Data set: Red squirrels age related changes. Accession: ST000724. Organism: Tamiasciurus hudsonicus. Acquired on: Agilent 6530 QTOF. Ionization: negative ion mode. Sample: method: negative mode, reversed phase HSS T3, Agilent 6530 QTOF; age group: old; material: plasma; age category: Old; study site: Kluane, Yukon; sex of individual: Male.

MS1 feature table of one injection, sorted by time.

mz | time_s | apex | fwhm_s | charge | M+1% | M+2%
346.101 | 1350 | 4.8e3 | 3 | - | - | -
375.133 | 1350 | 4.1e3 | 4 | - | - | -
285.161 | 1350 | 3.7e3 | 3 | - | - | -
363.175 | 1350 | 3.1e3 | 3 | - | - | -
739.535 | 1350 | 3.1e3 | 3 | - | - | -
357.149 | 1350 | 2.7e3 | 2 | - | - | -
606.337 | 1350 | 2.4e3 | 3 | - | - | -
596.338 | 1350 | 2.2e3 | 3 | - | - | -
514.308 | 1350 | 2.1e3 | 2 | - | - | -
740.525 | 1350 | 2.0e3 | 3 | - | - | -
659.412 | 1350 | 2.0e3 | 2 | - | - | -
741.531 | 1350 | 1.9e3 | 2 | 1 | 46 | -
764.426 | 1350 | 1.9e3 | 5 | - | - | -
342.152 | 1350 | 1.8e3 | 3 | - | - | -
353.199 | 1350 | 1.8e3 | 4 | - | - | -
742.409 | 1350 | 1.7e3 | 4 | - | - | -
365.103 | 1350 | 1.6e3 | 3 | - | - | -
344.279 | 1350 | 1.6e3 | 2 | - | - | -
323.177 | 1350 | 1.6e3 | 5 | - | - | -
597.342 | 1350 | 1.5e3 | 3 | - | - | -
348.100 | 1350 | 1.5e3 | 2 | - | - | -
560.331 | 1350 | 1.5e3 | 2 | - | - | -
929.530 | 1350 | 1.3e3 | 6 | - | - | -
854.473 | 1350 | 1.3e3 | 4 | - | - | -
573.491 | 1350 | 7.0e3 | 4 | 1 | 39 | 15
356.130 | 1350 | 6.0e3 | 4 | - | - | -
400.157 | 1350 | 4.2e3 | 3 | - | - | -
752.435 | 1350 | 4.2e3 | 4 | 1 | 44 | -
750.451 | 1350 | 3.1e3 | 4 | 1 | 43 | -
676.384 | 1350 | 2.7e3 | 6 | - | - | -
400.205 | 1350 | 2.7e3 | 4 | - | - | -
872.515 | 1350 | 2.3e3 | 14 | 1 | 53 | -
732.409 | 1350 | 2.3e3 | 9 | - | - | -
433.115 | 1350 | 1.9e3 | 3 | - | - | -
704.401 | 1350 | 1.7e3 | 4 | - | - | -
866.492 | 1350 | 1.5e3 | 5 | - | - | -
431.175 | 1350 | 1.5e3 | 4 | - | - | -
882.494 | 1350 | 1.4e3 | 6 | - | - | -
736.549 | 1351 | 6.1e3 | 2 | 1 | 52 | -
134.892 | 1351 | 1.9e3 | 6 | - | - | -
614.311 | 1351 | 1.8e3 | 3 | - | - | -
494.325 | 1351 | 4.7e3 | 4 | 1 | 29 | -
612.308 | 1351 | 4.2e3 | 4 | - | - | -
820.505 | 1351 | 3.2e3 | 3 | 1 | 51 | -
626.283 | 1351 | 3.0e3 | 3 | - | - | -
363.254 | 1351 | 2.8e3 | 4 | - | - | -
641.298 | 1351 | 2.1e3 | 3 | - | - | -
174.956 | 1351 | 1.8e3 | 14 | - | - | -
741.408 | 1351 | 1.6e3 | 5 | - | - | -
668.384 | 1352 | 2.3e3 | 6 | - | - | -
415.284 | 1352 | 1.8e3 | 3 | - | - | -
382.262 | 1352 | 1.6e3 | 6 | - | - | -
489.317 | 1352 | 1.5e3 | 6 | - | - | -
449.324 | 1352 | 2.5e3 | 8 | - | - | -
669.557 | 1352 | 2.3e3 | 2 | - | - | -
632.370 | 1352 | 2.0e3 | 3 | 1 | 50 | -
844.477 | 1352 | 1.6e3 | 4 | 1 | 54 | -
853.486 | 1352 | 1.6e3 | 5 | - | - | -
788.449 | 1352 | 1.5e3 | 3 | - | - | -
647.508 | 1352 | 1.5e3 | 3 | - | - | -
401.150 | 1352 | 1.5e3 | 2 | - | - | -
831.503 | 1352 | 1.4e3 | 16 | - | - | -
369.216 | 1353 | 7.7e3 | 2 | - | - | -
645.556 | 1353 | 5.8e3 | 3 | 1 | 45 | -
712.438 | 1353 | 5.6e3 | 4 | 1 | 55 | -
786.559 | 1353 | 4.5e3 | 4 | 1 | 52 | -
406.146 | 1353 | 3.9e3 | 5 | - | - | -
888.530 | 1353 | 2.6e3 | 6 | - | - | -
681.394 | 1353 | 2.4e3 | 3 | - | - | -
633.486 | 1353 | 2.1e3 | 4 | - | - | -
834.479 | 1353 | 2.1e3 | 5 | - | - | -
768.437 | 1353 | 1.5e3 | 8 | - | - | -
864.515 | 1353 | 1.5e3 | 7 | 1 | 65 | -
912.516 | 1353 | 1.5e3 | 7 | - | - | -
828.468 | 1353 | 1.4e3 | 3 | - | - | -
634.490 | 1353 | 1.4e3 | 3 | - | - | -
660.361 | 1353 | 6.5e3 | 2 | 1 | 36 | -
516.323 | 1353 | 6.2e3 | 3 | 1 | 27 | 35
684.400 | 1353 | 4.5e3 | 4 | 1 | 30 | -
706.403 | 1353 | 4.4e3 | 6 | 1 | 51 | -
601.421 | 1353 | 3.1e3 | 3 | - | - | -
778.454 | 1353 | 2.8e3 | 12 | 1 | 42 | -
323.222 | 1353 | 2.3e3 | 2 | - | - | -
662.371 | 1353 | 2.3e3 | 3 | - | - | -
776.438 | 1353 | 2.1e3 | 6 | 1 | 49 | -
913.575 | 1353 | 1.9e3 | 3 | - | - | -
832.487 | 1353 | 1.6e3 | 12 | 1 | 48 | -
860.495 | 1353 | 1.4e3 | 3 | - | - | -
726.422 | 1354 | 3.8e3 | 4 | - | - | -
758.569 | 1354 | 3.2e3 | 3 | 1 | 48 | -
760.434 | 1354 | 2.7e3 | 5 | 1 | 43 | -
756.432 | 1354 | 1.9e3 | 4 | - | - | -
874.511 | 1354 | 1.8e3 | 9 | 1 | 64 | -
459.308 | 1354 | 1.6e3 | 6 | - | - | -
711.420 | 1354 | 1.6e3 | 9 | - | - | -
798.448 | 1354 | 1.5e3 | 9 | - | - | -
905.521 | 1354 | 1.3e3 | 7 | - | - | -
960.554 | 1354 | 1.3e3 | 3 | - | - | -
824.578 | 1354 | 8.1e3 | 2 | 1 | 46 | -
790.452 | 1354 | 4.8e3 | 4 | 1 | 51 | 47
396.117 | 1354 | 4.6e3 | 4 | - | - | -
664.411 | 1354 | 4.3e3 | 3 | 1 | 43 | -
730.420 | 1354 | 3.7e3 | 9 | 1 | 51 | 65
808.455 | 1354 | 3.4e3 | 4 | 1 | 46 | -
407.165 | 1354 | 2.9e3 | 4 | - | - | -
972.648 | 1354 | 2.6e3 | 3 | 1 | 69 | -
816.468 | 1354 | 2.4e3 | 15 | 1 | 54 | -
780.439 | 1354 | 2.3e3 | 5 | 1 | 48 | 69
840.477 | 1354 | 2.2e3 | 12 | - | - | -
646.396 | 1354 | 2.0e3 | 3 | - | - | -
802.455 | 1354 | 2.0e3 | 10 | 1 | 50 | -
398.115 | 1354 | 1.7e3 | 3 | - | - | -
397.128 | 1354 | 1.5e3 | 3 | - | - | -
806.458 | 1354 | 1.5e3 | 6 | - | - | -
481.180 | 1354 | 1.4e3 | 4 | - | - | -
798.551 | 1354 | 1.3e3 | 4 | - | - | -
657.369 | 1355 | 7.8e3 | 4 | - | - | -
335.176 | 1355 | 6.7e3 | 3 | - | - | -
690.399 | 1355 | 6.3e3 | 4 | 1 | 47 | -
892.575 | 1355 | 5.1e3 | 3 | 1 | 52 | -
265.217 | 1355 | 4.7e3 | 3 | - | - | -
413.191 | 1355 | 4.5e3 | 3 | 1 | 27 | -
645.407 | 1355 | 4.2e3 | 2 | - | - | -
914.599 | 1355 | 3.4e3 | 2 | - | - | -
652.376 | 1355 | 3.1e3 | 5 | 1 | 40 | -
696.382 | 1355 | 3.1e3 | 3 | - | - | -
415.121 | 1355 | 2.3e3 | 4 | - | - | -
647.352 | 1355 | 2.2e3 | 3 | 1 | 64 | 74
866.512 | 1355 | 2.1e3 | 4 | 1 | 49 | -
392.166 | 1355 | 2.0e3 | 4 | - | - | -
736.421 | 1355 | 1.5e3 | 9 | 1 | 54 | -
939.600 | 1355 | 1.4e3 | 3 | - | - | -
450.171 | 1355 | 6.8e3 | 5 | 1 | 38 | 13
425.149 | 1355 | 4.8e3 | 5 | - | - | -
702.405 | 1355 | 3.5e3 | 7 | 1 | 47 | -
877.582 | 1355 | 3.0e3 | 2 | - | - | -
464.152 | 1355 | 2.7e3 | 4 | 1 | 48 | -
457.282 | 1355 | 2.3e3 | 4 | - | - | -
936.552 | 1355 | 1.6e3 | 6 | 1 | 60 | -
868.563 | 1356 | 4.9e3 | 2 | 1 | 47 | -
626.326 | 1356 | 3.6e3 | 3 | 1 | 38 | -
508.341 | 1356 | 5.2e3 | 4 | - | - | -
658.385 | 1356 | 4.9e3 | 3 | - | - | -
654.313 | 1356 | 4.8e3 | 3 | - | - | -
633.371 | 1356 | 3.7e3 | 3 | - | - | -
640.297 | 1356 | 3.2e3 | 2 | - | - | -
297.243 | 1356 | 3.0e3 | 4 | - | - | -
985.659 | 1356 | 1.6e3 | 4 | - | - | -
882.509 | 1356 | 1.4e3 | 8 | - | - | -
834.519 | 1357 | 3.2e3 | 2 | 1 | 62 | -
614.362 | 1357 | 2.3e3 | 4 | 1 | 57 | -
845.555 | 1357 | 1.8e3 | 2 | - | - | -
876.554 | 1357 | 4.5e3 | 5 | 1 | 57 | -
609.367 | 1357 | 4.1e3 | 3 | 1 | 50 | 53
728.432 | 1357 | 3.9e3 | 4 | 1 | 41 | -
738.440 | 1357 | 2.7e3 | 4 | 1 | 53 | -
748.439 | 1357 | 2.3e3 | 11 | - | - | -
354.147 | 1357 | 2.0e3 | 3 | - | - | -
770.454 | 1357 | 1.5e3 | 5 | - | - | -
585.492 | 1358 | 7.6e3 | 4 | 1 | 45 | -
708.412 | 1358 | 7.5e3 | 4 | 1 | 45 | -
716.415 | 1358 | 6.8e3 | 5 | 1 | 46 | 38
726.452 | 1358 | 6.5e3 | 4 | 1 | 49 | -
299.224 | 1358 | 6.5e3 | 3 | - | - | -
451.341 | 1358 | 5.9e3 | 6 | 1 | 33 | -
529.422 | 1358 | 5.4e3 | 3 | 1 | 39 | -
413.307 | 1358 | 5.1e3 | 2 | 1 | 28 | -
712.402 | 1358 | 4.6e3 | 3 | 1 | 44 | 55
353.147 | 1358 | 4.4e3 | 2 | - | - | -
401.148 | 1358 | 4.0e3 | 4 | 1 | 23 | 43
590.364 | 1358 | 3.6e3 | 3 | 1 | 57 | -
648.378 | 1358 | 3.4e3 | 3 | 1 | 50 | -
790.442 | 1358 | 3.3e3 | 3 | 1 | 43 | -
678.401 | 1358 | 3.1e3 | 5 | 1 | 40 | -
440.151 | 1358 | 2.8e3 | 4 | - | - | -
788.487 | 1358 | 1.6e3 | 4 | - | - | -
538.349 | 1358 | 1.3e3 | 4 | - | - | -
368.168 | 1358 | 1.3e3 | 3 | - | - | -
599.338 | 1358 | 1.3e3 | 6 | - | - | -
426.172 | 1358 | 6.7e3 | 4 | - | - | -
382.146 | 1358 | 4.1e3 | 4 | - | - | -
401.150 | 1358 | 3.4e3 | 4 | 1 | 28 | 51
696.405 | 1358 | 3.2e3 | 4 | - | - | -
906.530 | 1358 | 2.7e3 | 12 | 1 | 51 | 60
904.520 | 1358 | 2.6e3 | 9 | 1 | 51 | -
750.435 | 1358 | 2.4e3 | 5 | 1 | 53 | -
372.118 | 1358 | 2.3e3 | 3 | - | - | -
707.420 | 1358 | 2.3e3 | 4 | - | - | -
593.276 | 1358 | 2.3e3 | 7 | - | - | -
922.537 | 1358 | 2.2e3 | 7 | 1 | 57 | 55
930.533 | 1358 | 2.1e3 | 13 | 1 | 65 | 86
383.162 | 1358 | 1.9e3 | 3 | - | - | -
786.460 | 1358 | 1.8e3 | 5 | - | - | -
760.586 | 1358 | 1.8e3 | 2 | - | - | -
912.530 | 1358 | 1.8e3 | 6 | - | - | -
608.360 | 1358 | 1.7e3 | 7 | - | - | -
796.461 | 1358 | 1.6e3 | 5 | - | - | -
864.532 | 1358 | 1.5e3 | 6 | - | - | -
843.490 | 1358 | 1.4e3 | 6 | - | - | -
381.261 | 1359 | 7.8e3 | 3 | 1 | 29 | 36
542.339 | 1359 | 7.3e3 | 3 | - | - | -
464.314 | 1359 | 5.6e3 | 3 | - | - | -
620.362 | 1359 | 4.5e3 | 4 | - | - | -
337.154 | 1359 | 3.9e3 | 6 | - | - | -
890.530 | 1359 | 3.6e3 | 4 | 1 | 45 | -
766.446 | 1359 | 3.0e3 | 4 | 1 | 55 | 61
650.388 | 1359 | 2.2e3 | 3 | - | - | -
776.442 | 1359 | 2.2e3 | 4 | 1 | 41 | -
914.535 | 1359 | 2.1e3 | 3 | - | - | -
368.245 | 1359 | 2.1e3 | 4 | - | - | -
764.447 | 1359 | 2.0e3 | 8 | - | - | -
860.503 | 1359 | 1.8e3 | 7 | - | - | -
802.475 | 1359 | 1.8e3 | 3 | - | - | -
900.522 | 1359 | 1.8e3 | 8 | - | - | -
822.473 | 1359 | 1.6e3 | 14 | - | - | -
784.448 | 1359 | 1.5e3 | 7 | 1 | 64 | -
697.400 | 1359 | 1.3e3 | 4 | - | - | -
367.245 | 1359 | 8.2e3 | 4 | 1 | 25 | -
672.373 | 1359 | 4.8e3 | 3 | 1 | 28 | -
379.273 | 1359 | 4.1e3 | 24 | 1 | 28 | -
720.417 | 1359 | 3.6e3 | 4 | - | - | -
674.385 | 1359 | 3.3e3 | 3 | - | - | -
365.246 | 1359 | 3.0e3 | 3 | - | - | -
744.426 | 1359 | 2.8e3 | 6 | 1 | 45 | -
874.520 | 1359 | 2.7e3 | 3 | 1 | 47 | -
375.274 | 1359 | 2.6e3 | 3 | - | - | -
818.488 | 1359 | 2.4e3 | 2 | - | - | -
858.502 | 1359 | 2.3e3 | 19 | - | - | -
461.327 | 1359 | 2.2e3 | 4 | - | - | -
762.451 | 1359 | 2.2e3 | 4 | - | - | -
902.516 | 1359 | 1.9e3 | 6 | - | - | -
804.473 | 1359 | 1.9e3 | 9 | - | - | -
812.465 | 1359 | 1.8e3 | 3 | - | - | -
774.443 | 1359 | 1.7e3 | 8 | 1 | 67 | -
946.533 | 1359 | 1.6e3 | 8 | - | - | -
683.415 | 1359 | 1.5e3 | 2 | - | - | -
896.524 | 1359 | 1.5e3 | 4 | - | - | -
920.525 | 1359 | 1.5e3 | 6 | - | - | -
836.504 | 1359 | 1.5e3 | 7 | - | - | -
916.546 | 1359 | 1.4e3 | 5 | - | - | -
948.547 | 1359 | 1.4e3 | 2 | - | - | -
782.462 | 1359 | 1.3e3 | 4 | - | - | -
898.525 | 1359 | 1.3e3 | 3 | 1 | 72 | -
639.388 | 1359 | 1.3e3 | 6 | - | - | -
743.404 | 1360 | 3.7e3 | 4 | - | - | -
754.446 | 1360 | 3.1e3 | 5 | 1 | 61 | 39
892.549 | 1360 | 2.4e3 | 5 | 1 | 50 | -
848.497 | 1360 | 1.8e3 | 9 | 1 | 36 | 75
595.357 | 1360 | 1.8e3 | 3 | - | - | -
870.510 | 1360 | 1.5e3 | 7 | - | - | -
684.408 | 1360 | 5.9e3 | 3 | - | - | -
940.659 | 1360 | 3.2e3 | 2 | 1 | 66 | -
657.507 | 1360 | 2.7e3 | 2 | 1 | 49 | -
474.175 | 1360 | 2.7e3 | 2 | - | - | -
686.403 | 1360 | 2.3e3 | 6 | - | - | -
285.242 | 1360 | 1.8e3 | 2 | - | - | -
430.145 | 1360 | 1.7e3 | 4 | - | - | -
450.300 | 1361 | 3.7e3 | 3 | - | - | -
509.343 | 1361 | 2.6e3 | 2 | - | - | -
355.283 | 1361 | 1.8e3 | 3 | - | - | -
819.482 | 1361 | 1.7e3 | 5 | - | - | -
443.299 | 1361 | 1.6e3 | 3 | - | - | -
449.148 | 1361 | 1.5e3 | 3 | - | - | -
596.358 | 1361 | 5.7e3 | 3 | 1 | 40 | -
884.502 | 1361 | 1.7e3 | 15 | - | - | -
714.498 | 1362 | 1.9e3 | 12 | - | - | -
439.339 | 1362 | 1.4e3 | 5 | - | - | -
587.507 | 1362 | 3.9e3 | 3 | 1 | 45 | -
766.459 | 1362 | 3.4e3 | 4 | 1 | 40 | -
287.222 | 1362 | 2.5e3 | 3 | - | - | -
827.489 | 1362 | 1.5e3 | 6 | - | - | -
548.299 | 1363 | 3.7e3 | 5 | - | - | -
494.326 | 1363 | 3.4e3 | 4 | - | - | -
309.205 | 1363 | 2.9e3 | 2 | - | - | -
573.493 | 1363 | 2.1e3 | 5 | 1 | 43 | -
802.486 | 1363 | 2.0e3 | 3 | - | - | -
414.174 | 1363 | 1.9e3 | 3 | - | - | -
659.506 | 1363 | 7.3e3 | 3 | 1 | 48 | -
853.566 | 1363 | 3.8e3 | 4 | - | - | -
734.425 | 1364 | 7.9e3 | 3 | 1 | 45 | -
299.259 | 1364 | 5.8e3 | 3 | - | - | -
967.635 | 1364 | 5.1e3 | 2 | - | - | -
699.426 | 1364 | 4.3e3 | 4 | - | - | -
476.187 | 1364 | 3.2e3 | 3 | - | - | -
626.326 | 1364 | 2.8e3 | 2 | - | - | -
352.285 | 1364 | 2.3e3 | 3 | - | - | -
918.573 | 1364 | 2.1e3 | 4 | - | - | -
618.378 | 1364 | 1.9e3 | 4 | - | - | -
943.634 | 1364 | 6.6e3 | 3 | 1 | 83 | 82
690.401 | 1364 | 5.0e3 | 2 | 1 | 57 | -
754.446 | 1364 | 4.1e3 | 5 | 1 | 49 | -
685.405 | 1364 | 3.7e3 | 3 | - | - | -
403.157 | 1364 | 3.1e3 | 2 | - | - | -
894.579 | 1364 | 2.3e3 | 3 | - | - | -
477.182 | 1364 | 1.5e3 | 8 | - | - | -
994.649 | 1364 | 1.4e3 | 4 | - | - | -
341.206 | 1365 | 7.9e3 | 3 | - | - | -
870.574 | 1365 | 6.4e3 | 2 | 1 | 51 | -
433.331 | 1365 | 5.6e3 | 9 | - | - | -
340.211 | 1365 | 5.2e3 | 3 | - | - | -
361.195 | 1365 | 4.4e3 | 2 | - | - | -
922.636 | 1365 | 3.9e3 | 4 | - | - | -
365.208 | 1365 | 3.3e3 | 2 | - | - | -
673.440 | 1365 | 3.3e3 | 3 | - | - | -
429.300 | 1365 | 2.3e3 | 3 | - | - | -
800.474 | 1365 | 2.2e3 | 13 | 1 | 49 | -
697.436 | 1365 | 2.1e3 | 7 | - | - | -
756.454 | 1365 | 1.9e3 | 12 | - | - | -
932.656 | 1365 | 1.9e3 | 2 | - | - | -
624.390 | 1365 | 1.8e3 | 5 | - | - | -
716.424 | 1365 | 1.6e3 | 4 | - | - | -
925.643 | 1365 | 1.5e3 | 2 | - | - | -
738.442 | 1365 | 1.5e3 | 5 | - | - | -
431.317 | 1365 | 6.7e3 | 3 | 1 | 33 | -
784.477 | 1365 | 4.7e3 | 4 | 1 | 41 | 63
368.249 | 1365 | 4.7e3 | 3 | - | - | -
419.316 | 1365 | 4.6e3 | 4 | 1 | 28 | -
134.892 | 1365 | 3.6e3 | 4 | - | - | -
321.177 | 1365 | 3.1e3 | 3 | - | - | -
689.423 | 1365 | 2.6e3 | 5 | - | - | -
762.464 | 1365 | 2.6e3 | 4 | 1 | 41 | -
748.438 | 1365 | 2.6e3 | 3 | 1 | 48 | -
638.398 | 1365 | 2.5e3 | 6 | - | - | -
879.590 | 1365 | 2.4e3 | 2 | - | - | -
742.438 | 1365 | 1.9e3 | 6 | 1 | 60 | -
901.629 | 1365 | 1.9e3 | 3 | - | - | -
132.942 | 1365 | 1.8e3 | 11 | - | - | -
128.949 | 1365 | 1.7e3 | 5 | - | - | -
578.354 | 1365 | 1.6e3 | 9 | - | - | -
117.929 | 1365 | 1.6e3 | 5 | - | - | -
907.659 | 1365 | 1.5e3 | 2 | - | - | -
469.278 | 1365 | 1.5e3 | 5 | - | - | -
938.581 | 1365 | 1.5e3 | 3 | - | - | -
741.420 | 1365 | 1.5e3 | 4 | - | - | -
843.505 | 1365 | 1.5e3 | 3 | - | - | -
506.325 | 1366 | 7.7e3 | 3 | 1 | 35 | -
700.404 | 1366 | 7.2e3 | 5 | 1 | 62 | -
883.677 | 1366 | 6.4e3 | 3 | 1 | 68 | -
369.243 | 1366 | 6.2e3 | 4 | 1 | 30 | -
379.270 | 1366 | 6.1e3 | 9 | 1 | 27 | -
466.167 | 1366 | 6.0e3 | 7 | 1 | 36 | -
829.611 | 1366 | 4.6e3 | 2 | - | - | -
459.295 | 1366 | 3.9e3 | 4 | 1 | 28 | -
863.545 | 1366 | 3.3e3 | 9 | - | - | -
442.157 | 1366 | 3.3e3 | 3 | - | - | -
640.403 | 1366 | 3.3e3 | 3 | 1 | 59 | -
790.512 | 1366 | 3.2e3 | 5 | 1 | 52 | -
868.519 | 1366 | 3.0e3 | 9 | - | - | -
436.126 | 1366 | 2.8e3 | 2 | - | - | -
680.403 | 1366 | 2.7e3 | 3 | 1 | 62 | 66
442.072 | 1366 | 2.6e3 | 2 | - | - | -
990.685 | 1366 | 2.5e3 | 2 | 1 | 56 | -
438.126 | 1366 | 2.3e3 | 2 | - | - | -
951.657 | 1366 | 2.1e3 | 3 | - | - | -
724.433 | 1366 | 2.1e3 | 6 | - | - | -
660.395 | 1366 | 2.1e3 | 6 | - | - | -
672.419 | 1366 | 2.0e3 | 6 | - | - | -
491.349 | 1366 | 2.0e3 | 7 | - | - | -
963.619 | 1366 | 1.9e3 | 3 | - | - | -
752.446 | 1366 | 1.7e3 | 6 | - | - | -
965.629 | 1366 | 1.5e3 | 3 | - | - | -
98.940 | 1366 | 1.5e3 | 4 | - | - | -
215.033 | 1366 | 1.4e3 | 3 | - | - | -
597.156 | 1366 | 1.3e3 | 2 | - | - | -
663.400 | 1366 | 5.8e3 | 5 | 1 | 54 | 26
878.571 | 1366 | 4.4e3 | 4 | - | - | -
732.444 | 1366 | 4.1e3 | 13 | - | - | -
652.385 | 1366 | 3.9e3 | 7 | - | - | -
658.393 | 1366 | 3.3e3 | 5 | - | - | -
639.413 | 1366 | 2.9e3 | 4 | - | - | -
717.436 | 1366 | 2.8e3 | 3 | - | - | -
584.353 | 1366 | 2.5e3 | 3 | - | - | -
725.572 | 1366 | 2.3e3 | 5 | 1 | 72 | 50
659.403 | 1366 | 2.3e3 | 4 | - | - | -
832.490 | 1366 | 2.0e3 | 4 | - | - | -
809.473 | 1366 | 1.5e3 | 5 | - | - | -
433.170 | 1366 | 1.4e3 | 3 | - | - | -
694.425 | 1367 | 6.6e3 | 5 | 1 | 54 | -
842.496 | 1367 | 3.4e3 | 24 | - | - | -
678.422 | 1367 | 3.2e3 | 3 | - | - | -
409.190 | 1367 | 2.8e3 | 4 | - | - | -
746.438 | 1367 | 2.5e3 | 5 | - | - | -
726.450 | 1367 | 2.5e3 | 5 | 1 | 44 | -
483.195 | 1367 | 1.6e3 | 6 | - | - | -
936.583 | 1367 | 1.6e3 | 3 | - | - | -
794.472 | 1367 | 1.4e3 | 5 | - | - | -
394.181 | 1367 | 2.0e3 | 5 | - | - | -
768.461 | 1367 | 1.7e3 | 8 | - | - | -
869.521 | 1367 | 1.5e3 | 12 | - | - | -
816.601 | 1367 | 1.4e3 | 6 | - | - | -
865.526 | 1367 | 1.4e3 | 5 | - | - | -
620.368 | 1368 | 3.3e3 | 5 | 1 | 45 | -
580.362 | 1368 | 2.3e3 | 4 | - | - | -
780.466 | 1368 | 2.0e3 | 6 | 1 | 56 | 81
733.447 | 1368 | 1.9e3 | 6 | - | - | -
778.479 | 1368 | 1.7e3 | 5 | 1 | 56 | -
570.451 | 1368 | 1.3e3 | 2 | - | - | -
674.420 | 1368 | 5.4e3 | 4 | 1 | 41 | -
335.221 | 1368 | 3.6e3 | 3 | - | - | -
698.410 | 1368 | 2.7e3 | 4 | - | - | -
